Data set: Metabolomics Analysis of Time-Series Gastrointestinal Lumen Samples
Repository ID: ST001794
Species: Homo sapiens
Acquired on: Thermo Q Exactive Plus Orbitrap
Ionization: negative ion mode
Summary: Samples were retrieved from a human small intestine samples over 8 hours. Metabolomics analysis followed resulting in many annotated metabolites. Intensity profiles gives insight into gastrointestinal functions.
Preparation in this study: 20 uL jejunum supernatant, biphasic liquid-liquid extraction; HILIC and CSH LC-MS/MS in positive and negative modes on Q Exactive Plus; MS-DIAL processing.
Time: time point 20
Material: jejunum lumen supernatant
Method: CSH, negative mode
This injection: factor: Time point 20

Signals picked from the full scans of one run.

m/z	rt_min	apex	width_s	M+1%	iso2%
238.910	0.02	1.5e5	2	-	-
211.226	0.03	1.7e5	1	-	-
134.863	0.05	1.1e5	5	-	-
137.026	0.08	2.8e5	11	-	-
217.037	0.09	8.0e4	11	-	-
114.934	0.10	4.8e5	5	-	-
212.126	0.11	5.7e5	4	-	-
139.005	0.11	2.2e5	5	-	-
201.024	0.11	1.2e5	9	-	-
116.024	0.11	9.1e4	2	-	-
490.870	0.11	7.8e4	4	-	-
142.018	0.11	2.1e5	12	-	-
135.034	0.14	1.8e5	5	-	-
412.894	0.14	1.2e5	7	-	-
236.869	0.14	8.5e4	4	-	-
325.183	0.15	1.9e5	6	-	-
211.066	0.15	8.0e4	13	-	-
204.969	0.17	8.1e4	5	-	-
215.066	0.17	7.8e4	6	-	-
142.977	0.17	5.6e5	20	-	-
212.109	0.17	9.4e4	3	-	-
269.247	0.17	8.0e4	5	-	-
203.944	0.19	1.3e5	10	-	-
213.133	0.19	1.3e5	22	-	-
142.039	0.19	9.6e4	2	-	-
164.045	0.19	8.9e4	7	-	-
215.081	0.19	7.2e4	7	-	-
212.022	0.21	2.3e5	4	-	-
135.034	0.21	1.9e5	4	-	-
474.852	0.23	1.1e5	10	-	-
116.971	0.24	2.3e5	15	-	-
226.089	0.24	8.9e4	12	-	-
177.947	0.24	8.7e4	2	-	-
162.864	0.24	8.2e4	2	-	-
396.874	0.24	7.6e4	8	-	-
116.927	0.24	2.7e5	7	-	-
336.897	0.24	9.6e4	4	-	-
137.026	0.25	2.5e5	7	-	-
328.983	0.25	8.7e4	4	-	-
211.222	0.26	7.0e4	4	-	-
141.018	0.27	6.7e4	4	-	-
490.871	0.28	9.5e4	8	-	-
242.871	0.29	1.0e5	5	-	-
213.018	0.30	1.2e5	11	-	-
149.903	0.30	9.2e4	3	-	-
142.018	0.31	2.2e5	8	-	-
171.956	0.31	8.1e4	4	-	-
212.051	0.32	1.8e5	3	-	-
233.977	0.32	8.3e4	3	-	-
220.955	0.33	1.1e5	4	-	-
237.870	0.33	1.1e5	3	-	-
212.105	0.33	8.8e4	4	-	-
147.945	0.34	1.7e5	10	-	-
418.911	0.34	1.0e5	4	-	-
125.898	0.36	3.6e5	14	-	-
160.867	0.36	2.0e5	12	-	-
238.910	0.36	1.5e5	2	-	-
282.251	0.36	9.5e4	6	-	-
215.066	0.36	6.8e5	1	-	-
160.840	0.36	6.6e5	2	-	-
236.915	0.36	3.8e5	2	-	-
241.107	0.36	3.7e5	2	-	-
259.117	0.36	3.0e5	1	-	-
199.952	0.36	2.6e5	2	-	-
290.902	0.36	1.9e5	2	-	-
213.022	0.36	1.0e5	4	-	-
132.866	0.37	6.7e5	3	-	-
173.080	0.37	6.4e5	2	-	-
199.803	0.37	5.3e5	2	-	-
134.863	0.37	4.5e5	2	-	-
145.049	0.37	4.2e5	2	-	-
171.830	0.37	4.0e5	3	-	-
129.017	0.37	2.6e5	3	-	-
135.034	0.37	2.1e5	3	-	-
347.133	0.37	1.6e5	2	-	-
245.149	0.38	6.4e5	3	-	-
506.263	0.38	3.7e5	1	-	-
462.284	0.38	2.0e5	2	-	-
157.049	0.38	1.7e5	2	-	-
159.065	0.38	1.6e5	2	-	-
304.212	0.38	1.6e5	3	-	-
257.138	0.38	1.6e5	3	-	-
378.100	0.39	6.8e5	2	-	-
116.075	0.39	6.0e5	2	-	-
129.054	0.39	4.5e5	2	-	-
116.077	0.39	3.0e5	2	-	-
517.282	0.39	2.5e5	1	-	-
213.123	0.39	1.9e5	2	-	-
212.096	0.39	1.8e5	14	-	-
159.101	0.39	1.8e5	3	-	-
143.069	0.39	1.5e5	4	-	-
116.326	0.39	1.2e5	2	-	-
512.266	0.39	8.8e4	3	-	-
165.054	0.39	8.6e4	2	-	-
116.933	0.39	6.0e5	15	-	-
293.174	0.39	5.6e5	3	-	-
214.143	0.39	3.3e5	3	-	-
158.869	0.39	2.9e5	4	-	-
806.415	0.39	2.8e5	2	-	-
124.574	0.39	2.7e5	2	-	-
139.005	0.40	3.2e5	2	-	-
840.401	0.40	3.1e5	1	-	-
143.106	0.40	2.5e5	2	-	-
115.019	0.40	2.2e5	2	-	-
135.025	0.40	2.1e5	3	-	-
256.235	0.40	2.1e5	3	-	-
790.420	0.40	1.9e5	2	-	-
241.081	0.41	6.1e5	3	-	-
281.034	0.41	6.0e5	1	-	-
199.036	0.41	5.4e5	2	-	-
279.055	0.41	4.8e5	1	-	-
377.271	0.41	4.7e5	3	-	-
223.081	0.41	4.4e5	2	-	-
161.044	0.41	2.8e5	2	-	-
258.073	0.41	2.8e5	1	-	-
593.127	0.41	2.2e5	2	-	-
142.977	0.41	2.2e5	3	-	-
331.266	0.41	1.5e5	3	-	-
301.103	0.41	1.4e5	2	-	-
211.082	0.42	4.9e5	2	-	-
116.070	0.42	3.9e5	2	-	-
211.225	0.42	2.4e5	6	-	-
358.150	0.42	2.0e5	4	-	-
227.065	0.42	1.3e5	2	-	-
210.058	0.42	1.2e5	3	-	-
157.085	0.42	4.9e5	4	-	-
387.024	0.42	4.2e5	2	-	-
138.986	0.42	3.0e5	2	-	-
147.945	0.42	1.9e5	2	-	-
185.116	0.43	2.0e5	2	-	-
146.023	0.43	1.5e5	5	-	-
156.989	0.44	5.1e5	4	-	-
203.081	0.44	4.7e5	4	-	-
244.063	0.44	3.2e5	3	-	-
116.077	0.44	2.1e5	2	-	-
153.001	0.44	1.9e5	2	-	-
166.031	0.44	1.6e5	2	-	-
156.996	0.44	1.6e5	3	-	-
338.243	0.44	1.5e5	2	-	-
184.042	0.45	3.1e5	3	-	-
271.165	0.45	3.0e5	3	-	-
415.232	0.45	1.0e5	2	-	-
470.286	0.45	5.1e5	2	-	-
913.613	0.45	4.9e5	2	54	-
199.132	0.45	3.0e5	3	-	-
261.136	0.45	2.4e5	3	-	-
492.311	0.45	2.3e5	1	-	-
197.117	0.45	2.1e5	2	-	-
465.319	0.46	5.5e5	2	-	-
124.822	0.46	4.5e5	2	-	-
121.028	0.46	2.7e5	3	-	-
612.311	0.47	6.1e5	3	-	-
377.271	0.48	4.7e5	2	-	-
309.169	0.48	3.9e5	2	-	-
147.945	0.48	1.4e5	2	-	-
299.185	0.48	1.1e5	2	-	-
209.003	0.48	9.2e4	6	-	-
138.018	0.48	2.4e5	2	-	-
509.309	0.48	1.7e5	3	-	-
213.148	0.48	1.4e5	3	-	-
272.128	0.49	1.8e5	2	-	-
116.024	0.50	1.1e5	13	-	-
513.287	0.50	3.8e5	3	-	-
154.060	0.50	2.0e5	7	-	-
480.277	0.50	1.6e5	2	-	-
373.008	0.50	1.5e5	2	-	-
239.128	0.51	4.3e5	2	-	-
269.247	0.52	9.4e4	3	-	-
155.106	0.53	1.5e5	2	-	-
538.318	0.54	4.9e5	2	38	-
143.106	0.54	3.4e5	4	-	-
213.020	0.54	1.3e5	11	-	-
329.084	0.54	1.9e5	1	-	-
178.944	0.54	1.6e5	7	-	-
212.099	0.54	1.2e5	4	-	-
375.240	0.55	3.1e5	2	-	-
494.292	0.55	2.2e5	2	-	-
402.259	0.55	1.8e5	2	-	-
421.267	0.55	1.4e5	2	-	-
215.081	0.55	9.8e4	12	-	-
537.324	0.55	8.9e4	2	-	-
249.148	0.56	3.4e5	2	-	-
377.237	0.56	1.3e5	2	-	-
175.952	0.56	1.4e5	6	-	-
381.007	0.56	8.5e4	12	-	-
176.948	0.57	6.4e5	41	-	-
275.164	0.57	2.8e5	2	-	-
335.221	0.57	2.8e5	4	-	-
541.318	0.57	1.5e5	3	-	-
241.179	0.57	1.1e5	3	-	-
313.237	0.57	9.5e4	2	-	-
177.947	0.57	8.6e4	14	-	-
311.221	0.58	1.7e5	4	-	-
169.122	0.58	1.4e5	3	-	-
235.919	0.58	9.1e4	8	-	-
290.903	0.58	8.6e4	4	-	-
558.318	0.59	1.6e5	1	-	-
421.140	0.59	3.6e5	2	-	-
212.926	0.59	2.8e5	7	-	-
288.907	0.60	3.5e5	52	-	-
